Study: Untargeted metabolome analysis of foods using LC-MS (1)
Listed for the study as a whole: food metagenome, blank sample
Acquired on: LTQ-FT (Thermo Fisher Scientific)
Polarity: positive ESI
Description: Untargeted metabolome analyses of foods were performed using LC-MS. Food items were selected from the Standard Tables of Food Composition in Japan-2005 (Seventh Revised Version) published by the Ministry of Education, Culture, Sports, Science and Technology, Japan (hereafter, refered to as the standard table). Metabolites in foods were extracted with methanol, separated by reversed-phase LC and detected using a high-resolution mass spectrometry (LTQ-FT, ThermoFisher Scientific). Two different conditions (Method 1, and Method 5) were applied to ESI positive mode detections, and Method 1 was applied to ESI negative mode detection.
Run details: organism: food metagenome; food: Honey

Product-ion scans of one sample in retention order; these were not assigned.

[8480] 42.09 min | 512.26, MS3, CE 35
202.079 12
208.032 14
226.176 30
290.231 25
314.366 11
316.407 12
322.270 10
344.418 7
348.426 4
358.461 13
360.348 6
362.443 28
370.291 27
374.326 6
388.428 6
392.108 8
404.477 4
422.310 8
436.039 16
440.174 41
452.233 75
466.315 30
468.388 44
470.450 9
476.320 11
484.159 5
494.464 100

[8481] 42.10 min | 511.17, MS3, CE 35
303.988 47
324.982 18
366.865 33
421.320 43
423.522 31
493.231 100

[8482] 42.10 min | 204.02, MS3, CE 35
146.922 100

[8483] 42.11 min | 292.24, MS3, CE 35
129.104 3
204.167 12
217.993 19
221.188 19
235.108 7
275.112 100

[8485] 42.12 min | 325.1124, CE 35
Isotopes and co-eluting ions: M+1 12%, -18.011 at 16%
126.904 5
144.952 4
162.794 11
212.080 6
251.100 3
252.964 10
258.798 14
268.122 57
269.274 36
271.114 21
288.799 100
307.113 22

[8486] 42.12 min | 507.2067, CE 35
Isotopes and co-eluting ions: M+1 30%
290.993 3
309.156 33
328.078 4
344.306 7
345.226 41
453.313 9
471.279 28
472.315 5
489.236 100

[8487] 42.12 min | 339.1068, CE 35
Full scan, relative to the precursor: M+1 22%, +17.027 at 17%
146.929 100
303.228 3
321.166 16

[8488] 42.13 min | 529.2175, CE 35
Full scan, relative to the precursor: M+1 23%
367.313 25
409.062 4
456.221 4
483.311 5
485.340 26
493.373 8
511.199 14
512.361 100

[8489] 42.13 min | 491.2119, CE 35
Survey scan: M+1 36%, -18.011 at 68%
202.785 3
293.084 4
311.175 13
329.215 27
365.034 4
371.185 3
433.813 4
435.909 10
437.046 12
447.198 9
473.107 100

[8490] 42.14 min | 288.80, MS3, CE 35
123.192 54
127.145 100

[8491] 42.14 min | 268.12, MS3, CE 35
212.126 100
252.129 11

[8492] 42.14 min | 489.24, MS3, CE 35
233.377 4
234.965 3
254.069 4
261.261 4
271.779 8
279.014 15
309.183 14
327.199 11
328.262 17
342.979 5
345.192 100
372.419 4
373.338 10
387.329 4
410.196 6
436.596 5
441.162 6
443.512 5
453.380 36
459.100 8
461.083 8
471.293 73
472.402 34
479.866 5

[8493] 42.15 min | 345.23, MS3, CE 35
155.043 3
165.030 13
182.922 24
200.698 10
272.507 4
274.260 3
279.084 9
291.269 15
328.242 100

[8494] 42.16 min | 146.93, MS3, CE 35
119.048 100

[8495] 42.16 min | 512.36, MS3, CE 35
151.001 15
200.215 6
207.893 5
212.335 5
225.978 25
242.112 9
262.161 4
290.227 13
302.328 8
316.050 10
343.969 4
360.191 5
362.339 10
369.998 18
374.008 5
420.181 4
422.168 7
440.296 34
452.127 26
452.860 3
466.436 12
468.552 14
494.361 100

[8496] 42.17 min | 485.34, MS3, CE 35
182.260 34
200.321 11
314.152 15
321.266 7
323.184 100
335.361 22
365.459 52
442.724 47
467.328 69
468.348 50

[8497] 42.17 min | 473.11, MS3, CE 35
166.721 15
209.233 12
275.423 32
293.144 28
311.402 64
347.212 32
419.476 7
425.295 12
437.143 5
454.914 100

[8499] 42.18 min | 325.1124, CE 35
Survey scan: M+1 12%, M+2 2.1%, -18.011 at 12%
134.006 5
144.850 6
162.863 10
229.034 6
251.168 4
252.898 12
259.072 8
268.197 54
269.174 47
271.028 19
288.767 100
307.050 29

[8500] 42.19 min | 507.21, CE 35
201.022 7
266.124 7
267.220 5
308.188 4
309.182 29
327.123 9
345.260 41
416.132 5
434.374 5
435.215 4
453.188 10
471.316 52
472.356 7
489.043 100
489.704 13
490.345 4

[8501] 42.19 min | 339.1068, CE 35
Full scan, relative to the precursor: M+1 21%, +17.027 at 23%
146.939 100
303.078 6
321.309 6

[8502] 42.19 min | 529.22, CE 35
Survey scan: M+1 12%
242.119 4
306.159 9
349.390 7
367.254 12
409.316 16
421.000 4
427.291 4
439.277 4
463.473 3
485.351 32
493.718 3
494.330 3
510.974 18
512.323 100

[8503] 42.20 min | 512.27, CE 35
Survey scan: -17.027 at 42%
244.951 22
277.250 4
310.167 5
324.885 8
332.320 49
340.067 6
350.082 22
433.688 12
443.323 11
464.484 8
466.437 6
470.700 6
476.199 31
494.152 100
495.045 29
496.449 9

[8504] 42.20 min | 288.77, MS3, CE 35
164.985 100
243.272 34
271.309 32

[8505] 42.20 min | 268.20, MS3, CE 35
212.054 100
213.138 3
252.218 6

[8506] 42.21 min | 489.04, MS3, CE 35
270.288 9
279.216 31
332.467 25
344.873 24
345.637 20
416.384 58
453.288 57
470.769 100
471.504 55

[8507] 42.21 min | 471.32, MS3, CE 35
231.245 7
244.209 5
270.182 19
279.362 8
290.229 3
296.292 5
309.021 5
340.370 4
345.394 26
363.295 6
366.226 5
381.332 10
396.169 12
398.294 38
405.236 9
409.099 28
418.703 5
423.377 11
425.169 12
435.230 5
453.369 100
454.295 56

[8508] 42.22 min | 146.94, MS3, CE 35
118.918 100

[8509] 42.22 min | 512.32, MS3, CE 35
182.086 7
188.891 4
201.152 4
208.064 8
225.988 9
290.141 6
292.033 4
306.132 6
332.136 4
358.187 13
362.313 23
370.415 5
392.368 13
416.215 7
440.460 12
445.697 6
452.293 59
466.266 9
468.248 33
476.273 18
484.284 4
494.267 100
503.047 16

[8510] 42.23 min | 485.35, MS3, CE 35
305.107 100
307.910 46

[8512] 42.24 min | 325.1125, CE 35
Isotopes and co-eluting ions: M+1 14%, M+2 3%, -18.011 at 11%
126.915 4
135.146 5
144.974 7
162.953 16
251.127 4
253.084 9
268.144 87
269.176 40
270.978 27
288.795 100
306.983 14

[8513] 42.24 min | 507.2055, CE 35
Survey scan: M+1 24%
182.861 15
263.286 3
266.028 8
289.305 3
291.008 7
309.140 50
327.003 10
328.278 7
345.126 58
354.963 5
387.388 3
416.244 5
417.165 4
428.697 5
453.200 15
470.672 8
471.410 28
472.334 8
488.720 40
489.356 100
490.274 4

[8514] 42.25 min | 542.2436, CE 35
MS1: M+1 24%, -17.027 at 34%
304.315 5
331.042 13
380.255 35
397.081 16
398.363 8
411.205 10
453.331 9
460.395 4
471.113 10
478.198 8
480.328 5
482.982 11
489.215 5
498.280 10
503.857 17
506.786 100
507.449 3
524.180 50
525.326 6

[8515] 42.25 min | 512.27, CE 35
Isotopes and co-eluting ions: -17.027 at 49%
153.203 6
250.174 6
269.220 7
332.259 31
365.350 41
379.933 5
432.301 6
439.723 10
443.275 5
446.004 5
466.015 3
467.869 5
469.301 12
476.261 16
481.058 5
494.250 71
494.984 100

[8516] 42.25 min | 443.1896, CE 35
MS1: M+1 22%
167.072 3
206.161 6
215.182 4
232.982 10
263.024 100
264.147 4
276.297 6
280.716 26
290.060 3
298.186 7
328.169 14
349.058 5
352.755 13
381.974 4
396.203 9
407.306 4
410.949 4
424.728 46
425.450 28

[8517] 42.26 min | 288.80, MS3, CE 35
148.349 78
194.753 20
253.234 22
271.193 100

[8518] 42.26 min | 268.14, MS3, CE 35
212.120 100
251.986 15

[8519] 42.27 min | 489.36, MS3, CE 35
267.245 4
271.319 14
279.127 5
290.873 4
309.020 3
327.099 10
327.922 18
345.307 51
371.207 4
401.914 5
439.577 6
453.364 3
471.253 100
472.586 14

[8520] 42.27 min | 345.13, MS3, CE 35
95.313 21
126.991 35
183.234 16
272.162 26
283.129 24
299.147 15
301.336 40
309.152 21
328.332 100

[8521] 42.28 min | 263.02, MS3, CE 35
135.374 6
199.299 8
233.119 100
245.103 62

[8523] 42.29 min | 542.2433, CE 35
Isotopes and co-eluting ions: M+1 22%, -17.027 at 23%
259.171 6
278.230 10
308.337 6
314.280 12
327.079 10
347.301 5
356.288 5
362.946 21
365.016 7
367.078 8
380.233 34
398.424 7
402.282 13
404.805 8
408.420 9
409.031 5
416.349 21
434.201 8
457.183 7
458.489 5
461.741 6
466.481 21
468.284 13
469.245 5
470.826 13
479.526 6
480.339 11
483.819 7
488.297 6
497.397 17
506.738 59
507.349 17
508.427 7
515.303 24
524.258 100
525.222 23
